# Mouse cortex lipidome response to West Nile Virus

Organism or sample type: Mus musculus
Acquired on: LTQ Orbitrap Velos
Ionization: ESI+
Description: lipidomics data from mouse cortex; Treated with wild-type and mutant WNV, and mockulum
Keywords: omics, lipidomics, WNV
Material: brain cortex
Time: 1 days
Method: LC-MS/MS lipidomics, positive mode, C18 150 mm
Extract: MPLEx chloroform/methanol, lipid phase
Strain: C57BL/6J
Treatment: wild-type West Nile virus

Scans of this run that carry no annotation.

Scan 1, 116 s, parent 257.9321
m/z: 241.100 Int.: 100
m/z: 240.036 Int.: 77
m/z: 239.091 Int.: 53
m/z: 221.169 Int.: 49
m/z: 213.121 Int.: 35
m/z: 238.159 Int.: 21
m/z: 216.899 Int.: 20
m/z: 202.006 Int.: 18
m/z: 197.019 Int.: 17
m/z: 217.875 Int.: 15

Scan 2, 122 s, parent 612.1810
m/z: 357.066 Int.: 100
m/z: 355.069 Int.: 64
m/z: 221.084 Int.: 33
m/z: 356.069 Int.: 32
m/z: 285.009 Int.: 27
m/z: 149.044 Int.: 26
m/z: 287.005 Int.: 20
m/z: 299.060 Int.: 15
m/z: 283.047 Int.: 13
m/z: 239.096 Int.: 13

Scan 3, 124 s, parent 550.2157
m/z: 533.160 Int.: 100
m/z: 369.146 Int.: 35
m/z: 221.089 Int.: 26
m/z: 443.112 Int.: 23
m/z: 295.157 Int.: 23
m/z: 531.849 Int.: 9
m/z: 517.243 Int.: 6
m/z: 504.932 Int.: 5
m/z: 486.713 Int.: 4
m/z: 533.781 Int.: 4

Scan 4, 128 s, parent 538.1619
m/z: 521.076 Int.: 100
m/z: 505.065 Int.: 38
m/z: 283.014 Int.: 11
m/z: 280.975 Int.: 10
m/z: 281.993 Int.: 7
m/z: 519.532 Int.: 5

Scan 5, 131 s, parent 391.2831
m/z: 279.081 Int.: 100
m/z: 148.922 Int.: 91
m/z: 113.050 Int.: 25
m/z: 261.092 Int.: 22
m/z: 166.986 Int.: 18
m/z: 71.083 Int.: 7

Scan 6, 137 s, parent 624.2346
m/z: 607.099 Int.: 100
m/z: 369.050 Int.: 89
m/z: 221.026 Int.: 71
m/z: 295.019 Int.: 70
m/z: 443.024 Int.: 20
m/z: 605.856 Int.: 13
m/z: 439.348 Int.: 10
m/z: 206.874 Int.: 9
m/z: 516.381 Int.: 7
m/z: 517.203 Int.: 7

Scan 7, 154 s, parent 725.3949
m/z: 351.407 Int.: 100
m/z: 708.379 Int.: 87
m/z: 627.404 Int.: 84
m/z: 707.563 Int.: 69
m/z: 540.443 Int.: 41
m/z: 680.115 Int.: 41
m/z: 716.810 Int.: 33
m/z: 681.074 Int.: 31
m/z: 663.048 Int.: 28
m/z: 340.008 Int.: 26

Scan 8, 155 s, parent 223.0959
m/z: 177.033 Int.: 100
m/z: 205.168 Int.: 41
m/z: 207.087 Int.: 28
m/z: 195.117 Int.: 11
m/z: 181.202 Int.: 9
m/z: 206.004 Int.: 6
m/z: 178.979 Int.: 4
m/z: 151.103 Int.: 3

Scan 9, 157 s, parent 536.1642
m/z: 299.061 Int.: 100
m/z: 281.050 Int.: 91
m/z: 149.045 Int.: 63
m/z: 415.035 Int.: 50
m/z: 344.976 Int.: 23
m/z: 359.027 Int.: 15
m/z: 167.055 Int.: 15
m/z: 221.084 Int.: 13
m/z: 223.063 Int.: 12
m/z: 341.016 Int.: 9

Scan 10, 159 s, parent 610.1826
m/z: 355.069 Int.: 100
m/z: 285.009 Int.: 29
m/z: 221.084 Int.: 28
m/z: 149.045 Int.: 17
m/z: 299.061 Int.: 16
m/z: 281.050 Int.: 15
m/z: 239.094 Int.: 11
m/z: 400.984 Int.: 10
m/z: 415.036 Int.: 7
m/z: 344.977 Int.: 5

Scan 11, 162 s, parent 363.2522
m/z: 247.042 Int.: 100
m/z: 99.121 Int.: 32
m/z: 265.153 Int.: 17
m/z: 149.014 Int.: 16
m/z: 345.053 Int.: 11
m/z: 318.060 Int.: 5
m/z: 346.060 Int.: 4

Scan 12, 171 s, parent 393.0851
m/z: 337.023 Int.: 100
m/z: 393.085 Int.: 43
m/z: 163.015 Int.: 10
m/z: 239.046 Int.: 7
m/z: 175.015 Int.: 6
m/z: 151.015 Int.: 6
m/z: 141.070 Int.: 4
m/z: 227.046 Int.: 3
